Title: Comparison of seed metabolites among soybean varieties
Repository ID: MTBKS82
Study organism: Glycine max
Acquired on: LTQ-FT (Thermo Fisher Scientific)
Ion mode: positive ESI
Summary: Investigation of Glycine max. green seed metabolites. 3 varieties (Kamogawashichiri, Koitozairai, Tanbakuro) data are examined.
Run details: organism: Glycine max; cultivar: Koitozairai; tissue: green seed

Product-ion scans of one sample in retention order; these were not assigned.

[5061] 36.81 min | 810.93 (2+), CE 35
|m/z|I|
|---:|---:|
|736.43|100|
|680.09|96|
|737.14|88|
|1164.59|33|
|666.28|32|
|722.69|25|
|788.10|24|
|681.10|21|
|1165.58|20|
|1221.67|16|

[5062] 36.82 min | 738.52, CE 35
|m/z|I|
|---:|---:|
|597.52|100|
|598.56|28|

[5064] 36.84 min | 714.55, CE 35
|m/z|I|
|---:|---:|
|696.40|100|
|573.45|26|
|534.39|16|
|574.57|10|
|516.59|3|
|552.14|2|

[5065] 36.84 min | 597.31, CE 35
|m/z|I|
|---:|---:|
|337.34|100|
|579.14|20|
|561.29|13|
|335.21|3|
|245.31|2|

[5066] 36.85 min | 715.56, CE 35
|m/z|I|
|---:|---:|
|696.42|100|
|697.43|33|
|573.49|24|
|534.43|16|
|574.47|9|
|575.59|6|
|535.51|5|
|552.23|3|

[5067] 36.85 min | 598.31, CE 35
|m/z|I|
|---:|---:|
|337.35|100|
|579.03|23|
|338.31|16|
|561.24|10|
|580.09|7|
|335.24|3|

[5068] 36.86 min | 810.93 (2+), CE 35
|m/z|I|
|---:|---:|
|736.69|100|
|680.12|66|
|1164.60|18|
|666.15|17|
|722.75|15|
|737.65|15|
|1165.58|12|
|788.65|11|
|1221.69|8|
|681.21|8|

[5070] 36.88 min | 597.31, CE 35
|m/z|I|
|---:|---:|
|337.36|100|
|579.12|26|
|561.22|13|
|335.22|3|
|317.11|2|

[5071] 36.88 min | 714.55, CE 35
|m/z|I|
|---:|---:|
|696.41|100|
|573.50|27|
|534.44|16|
|574.60|9|
|516.60|3|
|552.16|2|

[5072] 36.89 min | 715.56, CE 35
|m/z|I|
|---:|---:|
|696.39|100|
|697.45|33|
|573.53|26|
|534.44|15|
|574.60|10|
|575.66|5|
|552.13|4|
|535.47|4|

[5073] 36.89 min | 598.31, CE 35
|m/z|I|
|---:|---:|
|337.30|100|
|579.13|23|
|338.40|23|
|561.25|13|
|580.15|5|
|562.20|4|
|335.28|3|
|261.11|2|
|317.14|2|

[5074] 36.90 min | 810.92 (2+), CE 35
|m/z|I|
|---:|---:|
|680.12|100|
|736.45|99|
|737.09|87|
|1164.57|30|
|788.22|29|
|722.63|25|
|681.14|22|
|665.89|20|
|666.67|17|
|1165.60|15|

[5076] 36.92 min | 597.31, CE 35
|m/z|I|
|---:|---:|
|337.31|100|
|579.12|22|
|561.34|10|
|335.23|3|

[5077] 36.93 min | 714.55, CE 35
|m/z|I|
|---:|---:|
|696.36|100|
|573.50|28|
|534.38|15|
|574.61|11|
|516.59|3|

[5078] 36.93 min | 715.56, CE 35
|m/z|I|
|---:|---:|
|696.41|100|
|697.43|32|
|573.45|29|
|534.43|15|
|574.55|12|
|535.49|5|
|575.55|5|
|552.19|4|
|516.44|2|

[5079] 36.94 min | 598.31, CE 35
|m/z|I|
|---:|---:|
|337.30|100|
|579.12|25|
|338.29|17|
|561.29|12|
|580.27|6|
|335.11|3|
|562.31|3|
|317.18|2|

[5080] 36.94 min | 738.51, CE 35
|m/z|I|
|---:|---:|
|597.45|100|
|598.60|38|

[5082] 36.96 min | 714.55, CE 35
|m/z|I|
|---:|---:|
|696.39|100|
|573.43|28|
|534.40|19|
|574.56|11|
|516.54|3|
|552.44|2|
|697.42|2|

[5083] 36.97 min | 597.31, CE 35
|m/z|I|
|---:|---:|
|337.30|100|
|579.16|22|
|561.28|11|
|335.20|3|
|317.19|3|
|338.28|3|

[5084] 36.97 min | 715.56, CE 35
|m/z|I|
|---:|---:|
|696.42|100|
|697.45|30|
|573.51|26|
|534.41|18|
|574.47|10|
|575.48|7|
|535.54|6|
|552.07|4|

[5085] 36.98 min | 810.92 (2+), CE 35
|m/z|I|
|---:|---:|
|680.09|100|
|737.12|92|
|736.38|83|
|1164.67|33|
|788.14|29|
|722.65|23|
|666.58|16|
|1165.65|15|
|681.10|14|
|665.87|14|

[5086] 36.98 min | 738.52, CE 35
|m/z|I|
|---:|---:|
|597.51|100|
|598.52|35|

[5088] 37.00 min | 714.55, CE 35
|m/z|I|
|---:|---:|
|696.42|100|
|573.48|30|
|534.52|18|
|574.58|11|
|552.10|3|
|516.58|2|

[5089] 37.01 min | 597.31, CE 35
|m/z|I|
|---:|---:|
|337.26|100|
|579.18|20|
|561.32|12|
|338.31|4|
|263.34|2|

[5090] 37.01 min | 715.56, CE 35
|m/z|I|
|---:|---:|
|696.37|100|
|697.39|35|
|573.52|29|
|534.41|15|
|574.55|13|
|575.55|7|
|535.54|5|
|552.09|4|

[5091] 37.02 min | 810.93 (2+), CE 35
|m/z|I|
|---:|---:|
|736.65|100|
|680.08|51|
|1164.59|19|
|722.67|17|
|737.47|16|
|666.12|16|
|788.16|15|
|1065.54|12|
|681.07|11|
|1165.64|10|

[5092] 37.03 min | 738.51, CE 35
|m/z|I|
|---:|---:|
|597.53|100|
|598.61|35|

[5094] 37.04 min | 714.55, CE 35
|m/z|I|
|---:|---:|
|696.38|100|
|573.50|33|
|534.50|16|
|574.49|12|
|552.36|3|
|516.55|3|

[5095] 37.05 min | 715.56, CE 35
|m/z|I|
|---:|---:|
|696.43|100|
|697.42|41|
|573.48|29|
|534.40|14|
|574.48|13|
|575.59|7|
|535.39|6|
|552.13|5|

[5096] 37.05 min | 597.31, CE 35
|m/z|I|
|---:|---:|
|337.29|100|
|579.14|30|
|561.24|9|
|338.22|4|
|261.27|3|
|317.04|2|

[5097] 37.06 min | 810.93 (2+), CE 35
|m/z|I|
|---:|---:|
|736.65|100|
|680.11|63|
|737.64|22|
|1164.53|20|
|722.73|18|
|666.15|18|
|681.04|14|
|787.94|12|
|1065.53|12|
|1165.57|11|

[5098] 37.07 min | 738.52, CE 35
|m/z|I|
|---:|---:|
|597.52|100|
|598.53|38|

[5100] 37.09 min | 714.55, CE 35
|m/z|I|
|---:|---:|
|696.40|100|
|573.53|31|
|534.43|17|
|574.51|11|
|516.62|2|
|552.38|2|

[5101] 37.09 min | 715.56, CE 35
|m/z|I|
|---:|---:|
|696.39|100|
|697.40|36|
|573.49|27|
|534.43|17|
|574.51|12|
|575.56|7|
|552.07|5|
|535.51|5|

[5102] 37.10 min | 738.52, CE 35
|m/z|I|
|---:|---:|
|597.55|100|
|598.52|39|

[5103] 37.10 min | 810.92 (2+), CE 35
|m/z|I|
|---:|---:|
|736.58|100|
|679.92|30|
|680.57|27|
|1164.53|19|
|788.21|18|
|666.22|17|
|737.72|17|
|723.17|11|
|1165.60|10|
|1221.59|8|

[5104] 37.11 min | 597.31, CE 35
|m/z|I|
|---:|---:|
|337.47|100|
|579.18|18|
|561.31|18|
|338.40|6|
|173.20|3|
|335.17|3|
|261.34|2|
|539.71|2|

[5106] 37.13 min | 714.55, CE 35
|m/z|I|
|---:|---:|
|696.38|100|
|573.51|32|
|534.39|15|
|574.61|10|
|516.46|3|
|552.04|2|
|601.51|2|

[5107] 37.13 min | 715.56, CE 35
|m/z|I|
|---:|---:|
|696.37|100|
|697.47|32|
|573.52|31|
|534.43|16|
|574.54|11|
|575.56|6|
|535.46|5|
|552.08|4|

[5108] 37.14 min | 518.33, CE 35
|m/z|I|
|---:|---:|
|184.12|100|
|500.43|46|
|501.50|12|
|185.20|4|

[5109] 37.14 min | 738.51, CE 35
|m/z|I|
|---:|---:|
|597.51|100|
|598.57|39|

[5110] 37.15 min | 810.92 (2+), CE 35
|m/z|I|
|---:|---:|
|680.09|100|
|736.43|94|
|737.14|78|
|1164.59|33|
|722.69|29|
|788.16|27|
|1165.67|25|
|681.09|23|
|666.15|23|
|1221.70|16|

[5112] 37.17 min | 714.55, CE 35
|m/z|I|
|---:|---:|
|696.41|100|
|573.54|34|
|534.50|17|
|574.52|12|
|516.49|2|

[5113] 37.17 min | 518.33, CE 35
|m/z|I|
|---:|---:|
|184.12|100|
|500.33|50|
|501.36|13|
|185.14|4|

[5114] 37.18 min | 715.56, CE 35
|m/z|I|
|---:|---:|
|696.42|100|
|697.37|38|
|573.46|36|
|534.40|17|
|574.52|12|
|575.51|8|
|535.46|6|
|552.05|5|

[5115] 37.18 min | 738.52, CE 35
|m/z|I|
|---:|---:|
|597.47|100|
|598.57|35|

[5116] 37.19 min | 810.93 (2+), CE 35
|m/z|I|
|---:|---:|
|736.60|100|
|680.17|58|
|737.62|22|
|666.14|19|
|1164.56|16|
|723.18|13|
|788.07|13|
|1165.57|11|
|681.12|11|
|1221.72|10|

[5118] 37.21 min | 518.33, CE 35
|m/z|I|
|---:|---:|
|184.11|100|
|500.34|47|
|501.37|11|
|185.20|4|

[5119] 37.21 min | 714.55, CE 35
|m/z|I|
|---:|---:|
|696.42|100|
|573.48|37|
|534.46|16|
|574.57|11|
|516.54|3|

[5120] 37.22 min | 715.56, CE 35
|m/z|I|
|---:|---:|
|696.40|100|
|697.44|32|
|573.51|30|
|534.41|15|
|574.50|11|
|575.63|7|
|535.56|5|
|552.08|4|

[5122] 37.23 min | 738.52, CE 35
|m/z|I|
|---:|---:|
|597.50|100|
|598.52|41|

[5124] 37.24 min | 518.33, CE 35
|m/z|I|
|---:|---:|
|184.09|100|
|500.34|45|
|501.49|14|
|185.09|5|

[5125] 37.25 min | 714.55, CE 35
|m/z|I|
|---:|---:|
|696.41|100|
|573.47|38|
|534.51|16|
|574.53|12|
|552.22|3|

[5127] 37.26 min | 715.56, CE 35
|m/z|I|
|---:|---:|
|696.41|100|
|697.54|36|
|573.52|33|
|534.47|18|
|574.56|14|
|575.54|8|
|535.51|5|
|552.18|3|

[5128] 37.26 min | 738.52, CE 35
|m/z|I|
|---:|---:|
|597.44|100|
|598.51|32|

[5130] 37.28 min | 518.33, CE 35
|m/z|I|
|---:|---:|
|184.05|100|
|500.42|49|
|501.42|11|
|185.15|5|

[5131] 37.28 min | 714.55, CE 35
|m/z|I|
|---:|---:|
|696.37|100|
|573.54|37|
|534.49|15|
|574.56|13|
|516.67|3|
|552.10|2|

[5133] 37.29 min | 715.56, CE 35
|m/z|I|
|---:|---:|
|696.39|100|
|697.52|36|
|573.49|35|
|534.42|17|
|574.54|14|
|575.59|7|
|535.48|7|
|551.98|5|

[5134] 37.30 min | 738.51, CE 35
|m/z|I|
|---:|---:|
|597.48|100|
|598.49|33|

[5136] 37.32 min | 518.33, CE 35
|m/z|I|
|---:|---:|
|184.04|100|
|500.37|46|
|501.39|10|
|185.16|4|

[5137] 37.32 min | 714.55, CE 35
|m/z|I|
|---:|---:|
|696.32|100|
|573.53|37|
|534.39|16|
|574.51|14|
|552.16|3|
|516.59|2|

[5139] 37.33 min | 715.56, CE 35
|m/z|I|
|---:|---:|
|696.41|100|
|697.43|35|
|573.46|33|
|534.39|16|
|574.55|14|
|575.68|7|
|535.41|5|
|552.33|3|

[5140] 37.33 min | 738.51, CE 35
|m/z|I|
|---:|---:|
|597.48|100|
|598.53|33|

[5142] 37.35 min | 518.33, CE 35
|m/z|I|
|---:|---:|
|184.09|100|
|500.33|46|
|501.40|12|
|185.19|4|

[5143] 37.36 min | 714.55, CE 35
|m/z|I|
|---:|---:|
|696.39|100|
|573.51|34|
|534.45|16|
|574.61|14|
|552.35|2|

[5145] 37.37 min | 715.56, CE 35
|m/z|I|
|---:|---:|
|696.42|100|
|697.41|40|
|573.44|34|
|534.45|16|
|574.48|14|
|575.55|8|
|535.47|5|
|552.04|5|

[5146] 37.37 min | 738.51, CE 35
|m/z|I|
|---:|---:|
|597.50|100|
|598.54|34|

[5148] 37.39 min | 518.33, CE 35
|m/z|I|
|---:|---:|
|184.16|100|
|500.41|48|
|501.42|12|
|185.13|5|

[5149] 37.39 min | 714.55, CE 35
|m/z|I|
|---:|---:|
|696.38|100|
|573.51|37|
|534.47|14|
|574.53|13|
|552.01|2|
|601.51|2|

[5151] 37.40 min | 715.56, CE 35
|m/z|I|
|---:|---:|
|696.44|100|
|573.45|33|
|697.43|32|
|534.41|15|
|574.50|14|
|575.58|7|
|535.33|5|
|552.07|4|

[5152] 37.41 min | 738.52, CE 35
|m/z|I|
|---:|---:|
|597.52|100|
|598.57|37|

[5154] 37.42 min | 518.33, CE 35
|m/z|I|
|---:|---:|
|184.06|100|
|500.40|49|
|501.47|13|
|185.10|4|

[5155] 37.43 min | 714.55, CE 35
|m/z|I|
|---:|---:|
|696.36|100|
|573.47|40|
|534.34|16|
|574.46|14|
|552.13|3|
|601.52|2|
|516.47|2|

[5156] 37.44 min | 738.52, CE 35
|m/z|I|
|---:|---:|
|597.52|100|
|598.53|34|

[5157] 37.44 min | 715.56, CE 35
|m/z|I|
|---:|---:|
|696.38|100|
|573.51|33|
|697.44|29|
|574.53|15|
|534.44|15|
|575.62|6|
|535.43|4|
|551.77|4|

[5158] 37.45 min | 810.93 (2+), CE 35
|m/z|I|
|---:|---:|
|736.63|100|
|679.85|38|
|680.57|27|
|737.60|21|
|1164.61|21|
|666.18|18|
|722.83|18|
|788.12|15|
|1165.60|10|
|1221.76|8|

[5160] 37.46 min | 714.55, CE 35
|m/z|I|
|---:|---:|
|696.40|100|
|573.51|49|
|534.46|19|
|574.51|18|
|695.74|5|
|552.18|2|
|516.55|2|
|601.53|2|

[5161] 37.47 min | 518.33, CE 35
|m/z|I|
|---:|---:|
|184.08|100|
|500.35|43|
|501.40|10|
|185.15|5|

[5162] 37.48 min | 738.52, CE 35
|m/z|I|
|---:|---:|
|597.51|100|
|598.51|34|

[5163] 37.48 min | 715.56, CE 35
|m/z|I|
|---:|---:|
|696.39|100|
|573.51|42|
|697.41|38|
|574.56|16|
|534.41|15|
|575.56|10|
|535.48|6|
|552.13|4|
|516.42|3|

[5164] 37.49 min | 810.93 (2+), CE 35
|m/z|I|
|---:|---:|
|736.66|100|
|680.13|57|
|1164.68|24|
|737.60|19|
|666.18|18|
|722.62|13|
|788.14|13|
|681.00|11|
|1165.65|11|
|1221.63|10|

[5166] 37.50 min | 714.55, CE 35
|m/z|I|
|---:|---:|
|696.40|100|
|573.50|45|
|574.49|17|
|534.42|15|
|516.52|3|
|552.17|2|
|601.64|2|

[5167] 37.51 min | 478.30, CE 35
|m/z|I|
|---:|---:|
|337.37|100|
|338.32|18|
|460.20|4|

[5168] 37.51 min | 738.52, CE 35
|m/z|I|
|---:|---:|
|597.51|100|
|598.46|34|

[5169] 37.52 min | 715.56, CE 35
|m/z|I|
|---:|---:|
|696.43|100|
|573.46|43|
|697.50|35|
|534.40|17|
|574.49|16|
|575.62|9|
|535.43|6|
|552.34|3|

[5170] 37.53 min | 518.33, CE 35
|m/z|I|
|---:|---:|
|184.10|100|
|500.37|51|
|501.47|15|
|185.15|4|
|262.42|2|

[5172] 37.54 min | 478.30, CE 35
|m/z|I|
|---:|---:|
|337.31|100|
|338.27|17|
|460.28|3|

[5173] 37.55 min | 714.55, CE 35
|m/z|I|
|---:|---:|
|696.34|100|
|573.48|47|
|574.61|16|
|534.36|15|
|516.49|3|
|552.26|3|

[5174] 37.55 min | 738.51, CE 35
|m/z|I|
|---:|---:|
|597.48|100|
|598.57|33|

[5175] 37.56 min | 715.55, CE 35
|m/z|I|
|---:|---:|
|696.40|100|
|573.52|48|
|697.36|41|
|574.52|19|
|534.45|16|
|575.59|11|
|535.41|5|
|552.05|5|

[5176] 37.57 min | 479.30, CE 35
|m/z|I|
|---:|---:|
|337.37|100|
|338.35|21|
|460.24|4|

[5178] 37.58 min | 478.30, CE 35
|m/z|I|
|---:|---:|
|337.35|100|
|338.34|19|
|460.22|4|

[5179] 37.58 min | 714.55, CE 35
|m/z|I|
|---:|---:|
|696.43|100|
|573.52|50|
|574.49|17|
|534.47|16|
|516.60|2|
|601.53|2|

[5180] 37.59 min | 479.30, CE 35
|m/z|I|
|---:|---:|
|337.37|100|
|338.34|21|
|460.19|3|
|339.35|2|

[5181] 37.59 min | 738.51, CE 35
|m/z|I|
|---:|---:|
|597.52|100|
|598.59|34|

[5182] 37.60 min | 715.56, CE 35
|m/z|I|
|---:|---:|
|696.45|100|
|573.50|43|
|697.41|29|
|574.56|17|
|534.43|16|
|575.62|7|
|552.14|4|
|535.53|4|

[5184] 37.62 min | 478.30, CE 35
|m/z|I|
|---:|---:|
|337.30|100|
|338.29|18|
|460.34|3|

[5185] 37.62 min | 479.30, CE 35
|m/z|I|
|---:|---:|
|337.31|100|
|338.34|22|
|460.32|3|

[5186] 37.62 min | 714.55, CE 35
|m/z|I|
|---:|---:|
|696.36|100|
|573.52|46|
|574.52|17|
|534.47|17|
|516.56|3|

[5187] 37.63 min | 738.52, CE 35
|m/z|I|
|---:|---:|
|597.51|100|
|598.55|37|
